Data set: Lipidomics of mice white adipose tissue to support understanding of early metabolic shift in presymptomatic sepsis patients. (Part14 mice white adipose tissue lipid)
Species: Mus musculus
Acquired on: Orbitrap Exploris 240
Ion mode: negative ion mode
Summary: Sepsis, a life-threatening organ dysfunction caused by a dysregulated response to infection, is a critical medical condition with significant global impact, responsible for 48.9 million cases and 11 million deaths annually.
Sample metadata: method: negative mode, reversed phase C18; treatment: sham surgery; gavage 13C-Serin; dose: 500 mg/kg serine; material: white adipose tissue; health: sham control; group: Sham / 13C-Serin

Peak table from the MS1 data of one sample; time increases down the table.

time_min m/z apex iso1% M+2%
6.10 1017.085 5.4e5 - -
6.10 685.172 3.2e5 - -
6.10 639.126 2.8e5 - -
6.11 684.172 4.1e5 - -
6.11 1027.116 4.1e5 90 -
6.12 203.074 6.4e5 - -
6.12 980.133 6.3e5 40 -
6.12 201.071 4.8e5 - -
6.12 570.846 3.1e5 - -
6.12 998.043 2.9e5 - -
6.12 989.208 2.9e5 - -
6.12 1036.088 2.4e5 - -
6.13 299.044 5.4e5 - -
6.13 736.492 4.4e5 - -
6.13 979.077 3.8e5 - -
6.13 1044.120 3.1e5 - -
6.13 874.182 2.9e5 - -
6.13 991.189 2.7e5 - -
6.13 997.162 2.3e5 - -
6.13 378.918 2.3e5 - -
6.14 994.048 9.7e5 77 -
6.14 298.047 9.1e5 - -
6.14 953.121 7.5e5 64 78
6.14 763.560 4.7e5 - -
6.14 960.134 4.6e5 63 -
6.14 921.105 4.6e5 87 102
6.14 655.158 4.4e5 - -
6.14 981.077 4.2e5 - -
6.14 227.495 3.4e5 - -
6.14 1046.119 3.2e5 - -
6.14 1026.114 3.2e5 - -
6.14 248.900 2.7e5 - -
6.14 219.307 2.3e5 - -
6.14 502.859 1.8e5 - -
6.15 979.132 1.2e6 - -
6.15 804.106 8.1e5 74 47
6.15 945.202 8.0e5 81 -
6.15 902.216 6.6e5 - -
6.15 931.135 6.4e5 68 -
6.15 911.195 4.4e5 68 74
6.15 1015.167 2.8e5 - -
6.15 803.196 2.8e5 - -
6.15 243.053 2.6e5 - -
6.16 857.204 2.8e5 - -
6.18 803.104 7.3e5 - -
6.18 930.131 2.2e5 - -
6.20 971.099 1.2e6 - -
6.20 997.046 3.3e5 - -
6.20 973.098 2.2e5 - -
6.20 865.161 1.7e5 - -
6.21 992.049 4.9e5 - -
6.21 982.078 3.0e5 - -
6.21 863.163 2.1e5 - -
6.22 964.110 2.3e5 - -
6.22 955.075 2.1e5 - -
6.23 979.080 2.7e5 - -
6.25 769.149 3.2e5 - -
6.25 788.073 2.5e5 - -
6.25 780.042 2.5e5 - -
6.25 508.876 2.1e5 - -
6.26 725.144 6.2e5 - -
6.26 878.077 3.5e5 - -
6.27 816.071 6.0e5 64 -
6.27 773.068 5.9e5 - -
6.27 824.061 5.3e5 41 -
6.27 807.042 4.8e5 - -
6.27 868.049 3.2e5 - -
6.27 790.073 2.2e5 - -
6.27 841.071 2.2e5 83 -
6.27 845.084 1.9e5 - -
6.28 755.175 9.6e5 68 51
6.28 639.127 6.6e5 39 33
6.28 831.043 5.9e5 54 70
6.28 806.042 4.7e5 - -
6.28 834.042 3.7e5 - -
6.28 742.154 3.6e5 - -
6.28 870.047 3.4e5 59 -
6.28 766.095 2.6e5 - -
6.28 1420.262 2.5e5 132 -
6.28 767.097 2.2e5 - -
6.28 751.162 2.2e5 - -
6.28 848.009 1.8e5 - -
6.29 1367.351 8.2e5 94 -
6.29 771.147 5.9e5 71 52
6.29 843.150 3.2e5 - -
6.29 726.144 3.1e5 - -
6.29 768.188 3.0e5 66 -
6.29 776.066 2.9e5 - -
6.29 754.177 2.9e5 - -
6.29 771.186 2.3e5 - -
6.29 826.101 2.1e5 - -
6.29 879.077 2.1e5 - -
6.29 844.014 2.0e5 - -
6.31 894.547 7.2e5 59 -
6.31 832.123 5.8e5 61 59
6.31 956.517 4.2e5 - -
6.31 775.067 3.1e5 - -
6.31 774.143 2.7e5 - -
6.31 774.069 2.4e5 - -
6.31 773.204 2.3e5 - -
6.31 1024.505 2.2e5 - -
6.31 227.491 2.0e5 - -
6.31 816.532 1.9e5 - -
6.32 750.166 5.6e5 - -
6.32 842.147 3.3e5 - -
6.32 813.192 2.5e5 - -
6.32 753.540 1.8e5 - -
6.33 727.107 1.4e6 67 71
6.33 893.155 1.3e6 82 85
6.33 1020.019 3.2e5 - -
6.33 854.134 2.5e5 - -
6.33 1040.079 2.1e5 - -
6.33 869.049 2.0e5 - -
6.33 1018.021 1.9e5 - -
6.33 817.535 1.7e5 - -
6.34 877.129 1.9e5 - -
6.34 1022.018 1.8e5 - -
6.34 929.133 1.7e5 - -
6.34 930.134 1.7e5 - -
6.34 784.513 1.6e5 - -
6.35 962.077 1.1e6 85 76
6.35 944.020 1.1e6 56 50
6.35 933.125 9.4e5 86 67
6.35 942.022 7.4e5 84 -
6.35 1028.049 4.8e5 66 88
6.35 855.132 2.8e5 67 -
6.35 803.103 2.7e5 71 97
6.35 1009.127 2.7e5 81 84
6.35 853.134 2.5e5 - -
6.35 932.147 2.4e5 - -
6.35 886.051 1.9e5 - -
6.35 1007.149 1.9e5 - -
6.35 818.531 1.6e5 - -
6.36 881.154 2.1e5 - -
6.36 225.897 2.0e5 - -
6.36 1039.080 1.7e5 - -
6.37 210.950 3.8e5 - -
6.37 256.955 3.3e5 - -
6.37 1008.150 2.0e5 - -
6.37 229.874 1.7e5 - -
6.38 712.492 8.7e5 46 12
6.38 493.242 1.9e5 - -
6.38 299.002 1.6e5 - -
6.39 219.845 6.6e5 - -
6.39 221.842 4.3e5 - -
6.39 221.025 2.2e5 - -
6.39 209.834 1.9e5 - -
6.39 1104.067 1.9e5 71 -
6.39 239.949 1.8e5 - -
6.40 215.868 3.4e5 - -
6.40 229.920 2.2e5 - -
6.40 341.049 2.1e5 - -
6.41 205.840 4.5e5 - -
6.41 261.892 2.0e5 - -
6.41 502.137 1.8e5 - -
6.43 207.837 4.9e5 - -
6.43 782.039 2.2e5 37 -
6.43 217.865 2.2e5 - -
6.44 778.044 4.8e5 57 96
6.44 769.149 3.7e5 56 -
6.44 788.073 3.3e5 64 72
6.44 770.013 2.2e5 42 49
6.44 892.085 1.8e5 - -
6.45 249.978 3.3e5 - -
6.48 831.043 6.1e5 84 -
6.49 806.040 9.9e5 - -
6.49 833.045 8.3e5 - -
6.49 841.072 7.6e5 85 62
6.49 762.508 6.6e5 63 -
6.49 834.116 5.9e5 81 -
6.49 886.052 4.3e5 - -
6.49 773.532 3.9e5 - -
6.49 235.926 3.9e5 - -
6.49 783.099 3.6e5 - -
6.50 880.074 6.6e5 - -
6.51 868.047 1.1e6 58 -
6.51 751.160 9.3e5 71 35
6.51 863.163 8.6e5 75 78
6.51 843.147 8.0e5 55 -
6.51 201.071 7.5e5 - -
6.51 773.143 5.1e5 - -
6.51 754.177 5.0e5 - -
6.51 772.146 4.8e5 - -
6.51 833.120 4.1e5 - -
6.51 835.045 3.8e5 - -
6.52 662.109 1.0e6 65 -
6.52 567.088 8.8e5 - -
6.52 826.100 8.1e5 80 -
6.52 771.146 6.0e5 - -
6.52 766.095 4.5e5 - -
6.53 1420.262 9.7e5 124 -
6.53 896.082 6.5e5 81 98
6.53 758.172 6.2e5 - -
6.53 227.495 5.2e5 - -
6.53 440.889 4.7e5 - -
6.53 828.044 4.3e5 - -
6.54 661.109 1.3e6 - -
6.54 523.081 1.2e6 28 -
6.54 842.146 1.2e6 - -
6.54 203.074 1.1e6 - -
